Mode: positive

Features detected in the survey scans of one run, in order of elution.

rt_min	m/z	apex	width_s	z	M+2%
2.61	993.500	2.2e4	2	1	-
2.61	594.562	2.2e4	2	-	-
2.61	594.185	2.1e4	2	2	-
2.61	782.404	2.1e4	2	3	-
2.61	671.208	2.0e4	2	-	-
2.61	678.783	1.9e4	2	1	-
2.61	924.671	1.8e4	2	-	-
2.61	993.302	1.7e4	2	1	-
2.61	782.907	1.7e4	2	-	-
2.61	587.183	1.6e4	2	-	-
2.61	834.411	1.5e4	2	3	-
2.61	950.290	1.5e4	3	-	-
2.61	950.484	1.5e4	2	-	-
2.61	993.909	1.4e4	3	-	-
2.61	587.310	1.3e4	2	-	-
2.61	671.348	1.3e4	2	-	-
2.61	834.244	1.2e4	2	3	-
2.61	715.501	1.2e4	2	-	-
2.61	715.356	1.2e4	2	-	-
2.61	994.102	1.0e4	2	-	-
2.61	697.653	9.8e3	2	-	-
2.61	587.436	9.8e3	2	-	-
2.61	715.647	9.8e3	2	-	-
2.61	621.069	9.8e3	2	-	-
2.61	578.051	9.4e3	2	-	-
2.61	939.084	8.9e3	2	-	-
2.61	670.637	8.9e3	2	-	-
2.61	749.566	8.9e3	2	-	-
2.61	938.883	8.5e3	2	-	-
2.61	697.360	8.3e3	2	-	-
2.61	594.061	8.3e3	2	-	-
2.61	950.882	7.4e3	2	-	-
2.61	813.580	7.4e3	2	-	-
2.61	642.766	7.2e3	2	-	-
2.61	798.733	7.1e3	2	-	-
2.61	621.827	7.0e3	2	-	-
2.61	697.791	6.9e3	2	-	-
2.61	938.680	6.9e3	2	-	-
2.61	993.101	6.5e3	2	-	-
2.61	705.795	6.3e3	3	-	-
2.61	627.661	6.2e3	2	-	-
2.61	777.391	6.2e3	2	-	-
2.61	684.634	6.2e3	3	-	-
2.61	684.350	6.0e3	1	-	-
2.61	835.095	6.0e3	2	-	-
2.61	745.799	5.9e3	2	-	-
2.61	695.072	5.8e3	2	-	-
2.61	562.425	5.8e3	2	-	-
2.61	586.937	5.7e3	2	-	-
2.61	705.935	5.7e3	3	-	-
2.61	666.199	5.6e3	2	-	-
2.61	562.299	5.5e3	2	-	-
2.61	666.343	5.4e3	3	-	-
2.61	707.936	5.3e3	3	-	-
2.61	711.940	5.3e3	3	-	-
2.61	695.213	5.2e3	2	-	-
2.61	788.904	5.2e3	3	2	-
2.61	745.660	5.1e3	2	-	-
2.61	697.933	5.1e3	2	-	-
2.61	958.075	5.0e3	2	-	-
2.61	705.651	4.8e3	2	-	-
2.61	957.871	4.7e3	2	-	-
2.61	949.888	4.6e3	2	-	-
2.61	715.931	4.6e3	2	-	-
2.61	840.739	4.6e3	2	2	-
2.61	957.682	4.5e3	2	-	-
2.61	699.649	4.5e3	2	-	-
2.61	621.948	4.4e3	2	-	-
2.61	840.904	4.4e3	3	-	-
2.61	712.080	4.3e3	3	-	-
2.61	708.083	4.2e3	3	-	-
2.61	830.256	4.2e3	2	3	-
2.61	831.746	4.2e3	2	3	-
2.61	642.908	4.1e3	2	-	-
2.61	715.076	4.1e3	3	-	-
2.61	713.797	4.0e3	2	-	-
2.61	823.082	4.0e3	3	3	-
2.61	749.893	4.0e3	2	-	-
2.61	703.791	3.9e3	3	-	-
2.61	619.195	3.9e3	3	-	-
2.61	619.072	3.9e3	2	2	-
2.61	676.642	3.8e3	2	-	-
2.61	811.084	3.8e3	2	-	-
2.61	704.078	3.7e3	2	-	-
2.61	695.502	3.7e3	2	-	-
2.61	958.473	3.6e3	2	-	-
2.61	998.104	3.5e3	2	-	-
2.61	831.579	3.4e3	2	3	-
2.61	712.224	3.4e3	3	-	-
2.61	825.757	3.4e3	3	-	-
2.61	713.506	3.4e3	2	-	-
2.61	838.410	3.2e3	3	2	-
2.61	838.250	3.1e3	3	3	-
2.61	684.918	3.1e3	2	-	-
2.61	899.270	3.0e3	1	-	-
2.61	652.806	2.1e4	2	1	-
2.61	587.054	1.1e4	2	-	-
2.61	697.502	1.1e4	3	-	-
2.61	642.482	1.0e4	2	-	-
2.61	642.341	9.7e3	2	-	-
